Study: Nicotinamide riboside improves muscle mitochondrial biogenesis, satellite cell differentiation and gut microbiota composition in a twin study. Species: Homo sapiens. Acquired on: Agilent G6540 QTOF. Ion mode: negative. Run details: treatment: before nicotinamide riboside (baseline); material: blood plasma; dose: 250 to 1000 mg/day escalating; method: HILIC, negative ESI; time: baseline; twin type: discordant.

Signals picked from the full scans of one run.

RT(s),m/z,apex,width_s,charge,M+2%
7,739.002,1.1e3,9,-,-
7,410.990,1.0e3,4,-,-
7,803.010,1.0e3,15,-,-
7,512.996,1.0e3,3,-,-
7,822.998,9.2e2,6,-,-
7,330.991,8.9e2,7,-,-
8,609.004,1.2e3,11,-,-
8,694.996,1.0e3,4,-,-
8,714.995,1.0e3,6,-,-
8,706.998,9.3e2,7,-,-
8,863.012,9.0e2,4,-,-
8,825.007,8.9e2,12,-,-
8,553.002,8.6e2,4,-,-
8,518.998,1.1e3,6,-,-
8,500.990,9.9e2,6,-,-
8,716.999,9.9e2,6,-,-
8,945.005,8.5e2,6,-,-
9,316.988,1.2e3,2,-,-
9,322.995,1.1e3,17,-,-
9,577.007,1.1e3,4,-,-
9,727.008,8.4e2,6,-,-
10,416.999,1.2e3,6,-,-
10,566.994,1.2e3,4,-,-
10,338.998,1.1e3,8,-,-
10,643.009,1.1e3,6,-,-
10,380.993,1.0e3,9,-,-
10,527.001,9.8e2,2,-,-
10,323.000,9.2e2,6,-,-
10,827.009,8.7e2,7,-,-
10,492.992,1.1e3,7,-,-
10,310.994,9.4e2,14,-,-
11,545.000,1.2e3,13,-,-
11,348.995,9.8e2,3,-,-
11,272.998,9.4e2,10,-,-
11,259.001,9.0e2,7,-,-
11,446.995,1.2e3,16,-,-
11,601.004,1.2e3,10,-,-
11,685.004,1.1e3,6,-,-
11,613.006,1.1e3,4,-,-
11,751.012,9.1e2,9,-,-
11,246.998,9.0e2,13,-,-
11,364.997,8.8e2,8,-,-
11,865.014,8.2e2,8,-,-
12,595.002,1.2e3,5,-,-
12,570.994,9.5e2,17,-,-
12,885.018,9.0e2,4,-,-
12,730.004,8.7e2,4,-,-
13,639.004,1.2e3,8,-,-
13,330.998,9.9e2,6,-,-
13,715.007,9.2e2,9,-,-
13,352.995,1.1e3,6,-,-
13,798.997,9.4e2,8,-,-
14,464.995,1.2e3,10,-,-
14,773.007,1.1e3,16,-,-
14,288.993,1.0e3,4,-,-
14,895.013,9.8e2,12,-,-
14,873.005,9.5e2,15,-,-
14,316.993,9.4e2,12,-,-
14,714.996,9.1e2,8,-,-
14,756.994,9.1e2,5,-,-
14,448.998,1.2e3,13,-,-
14,280.988,1.2e3,9,-,-
14,392.986,1.1e3,6,-,-
14,650.993,1.0e3,7,-,-
14,877.007,9.3e2,16,-,-
14,881.007,9.3e2,15,-,-
14,757.000,8.4e2,11,-,-
15,454.993,1.3e3,14,-,-
15,612.998,1.2e3,12,-,-
15,291.005,9.4e2,7,-,-
16,716.998,1.2e3,7,-,-
16,668.993,9.3e2,4,-,-
16,893.011,8.5e2,12,-,-
16,561.003,1.3e3,5,-,-
16,330.992,1.1e3,5,-,-
16,661.000,1.0e3,13,-,-
16,254.990,9.9e2,9,-,-
17,306.993,1.1e3,7,-,-
17,404.993,1.1e3,11,-,-
17,485.000,1.0e3,4,-,-
17,587.001,9.7e2,8,-,-
17,905.010,1.1e3,19,-,-
17,649.003,1.1e3,11,-,-
17,246.983,9.1e2,10,-,-
18,316.989,1.2e3,9,-,-
18,528.999,1.1e3,7,-,-
18,851.005,1.1e3,24,-,-
18,705.004,1.1e3,6,-,-
18,829.016,1.0e3,4,-,-
18,282.996,8.8e2,3,-,-
19,386.987,1.1e3,5,-,-
19,113.989,9.6e2,14,-,-
19,258.982,8.6e2,6,-,-
19,818.995,8.2e2,4,-,-
19,443.001,1.1e3,5,-,-
19,857.005,9.8e2,9,-,-
19,885.001,8.3e2,12,-,-
20,586.996,1.2e3,3,-,-
20,320.994,9.8e2,8,-,-
20,681.008,9.2e2,7,-,-
21,465.000,1.3e3,7,-,-
21,480.993,1.1e3,7,-,-
21,610.995,1.0e3,6,-,-
21,592.993,9.8e2,7,-,-
21,783.013,9.8e2,4,-,-
21,697.000,1.0e3,10,-,-
22,340.996,1.3e3,12,-,-
22,536.994,1.1e3,4,-,-
22,430.992,1.1e3,5,-,-
22,119.036,9.7e2,8,-,-
22,640.997,9.5e2,10,-,-
22,334.990,1.1e3,13,-,-
23,240.991,9.0e2,12,-,-
24,789.009,1.0e3,4,-,-
24,398.994,1.2e3,4,-,-
24,498.997,1.1e3,5,-,-
26,761.003,1.3e3,29,-,-
26,720.995,1.3e3,9,-,-
27,460.996,1.3e3,15,-,-
27,705.002,1.3e3,50,-,-
27,799.005,1.3e3,16,-,-
27,805.005,1.2e3,33,-,-
27,741.002,1.2e3,18,-,-
27,811.003,1.2e3,28,-,-
27,859.005,1.1e3,17,-,-
27,208.984,1.1e3,11,-,-
27,833.008,1.1e3,42,-,-
27,925.006,1.0e3,12,-,-
27,863.011,1.0e3,29,-,-
27,907.006,8.8e2,15,-,-
27,476.997,1.2e3,13,-,-
27,256.986,1.2e3,13,-,-
27,330.994,1.2e3,17,-,-
27,342.994,1.2e3,4,-,-
27,739.004,1.2e3,22,-,-
27,803.000,1.2e3,16,-,-
27,725.002,1.2e3,18,-,-
27,592.995,1.2e3,15,-,-
27,845.000,1.2e3,15,-,-
27,755.013,1.2e3,7,-,-
27,715.009,1.1e3,9,-,-
27,825.007,1.1e3,9,-,-
27,807.007,1.1e3,24,-,-
27,666.995,1.1e3,10,-,-
27,893.012,1.0e3,7,-,-
27,847.006,1.0e3,22,-,-
27,855.002,1.0e3,23,-,-
27,913.006,1.0e3,17,-,-
27,252.991,9.7e2,5,-,-
27,877.004,9.5e2,3,-,-
28,697.001,1.2e3,10,-,-
28,809.010,1.2e3,9,-,-
28,815.004,1.2e3,20,-,-
28,879.006,1.2e3,10,-,-
28,753.009,1.2e3,20,-,-
28,765.003,1.2e3,31,-,-
28,757.006,1.1e3,26,-,-
28,923.008,1.1e3,6,-,-
28,871.008,1.1e3,20,-,-
28,260.998,1.0e3,9,-,-
28,957.008,1.0e3,12,-,-
28,857.006,9.9e2,24,-,-
28,909.009,9.9e2,48,-,-
28,835.010,9.7e2,10,-,-
28,947.004,9.7e2,14,-,-
28,959.007,8.9e2,31,-,-
28,935.010,8.8e2,13,-,-
28,915.006,8.4e2,17,-,-
28,997.012,8.3e2,7,-,-
28,550.996,1.3e3,13,-,-
28,471.001,1.3e3,6,-,-
28,557.004,1.3e3,4,-,-
28,506.996,1.2e3,43,-,-
28,360.997,1.2e3,7,-,-
28,661.003,1.2e3,33,-,-
28,777.008,1.2e3,12,-,-
28,635.000,1.2e3,18,-,-
28,238.996,1.2e3,7,-,-
28,266.990,1.2e3,13,-,-
28,298.996,1.1e3,13,-,-
28,771.006,1.1e3,13,-,-
28,773.006,1.1e3,16,-,-
28,897.009,1.0e3,37,-,-
28,709.007,1.0e3,12,-,-
28,891.004,1.0e3,7,-,-
28,881.005,1.0e3,12,-,-
28,949.008,9.2e2,9,-,-
28,827.007,8.8e2,13,-,-
28,310.990,8.4e2,4,-,-
29,410.995,1.3e3,26,-,-
29,689.001,1.2e3,34,-,-
29,885.006,1.2e3,22,-,-
29,721.009,1.1e3,7,-,-
29,247.001,1.0e3,7,-,-
29,865.009,9.9e2,17,-,-
29,883.008,9.5e2,17,-,-
29,708.999,9.3e2,12,-,-
29,875.005,8.9e2,32,-,-
29,939.011,8.9e2,4,-,-
29,933.007,8.5e2,17,-,-
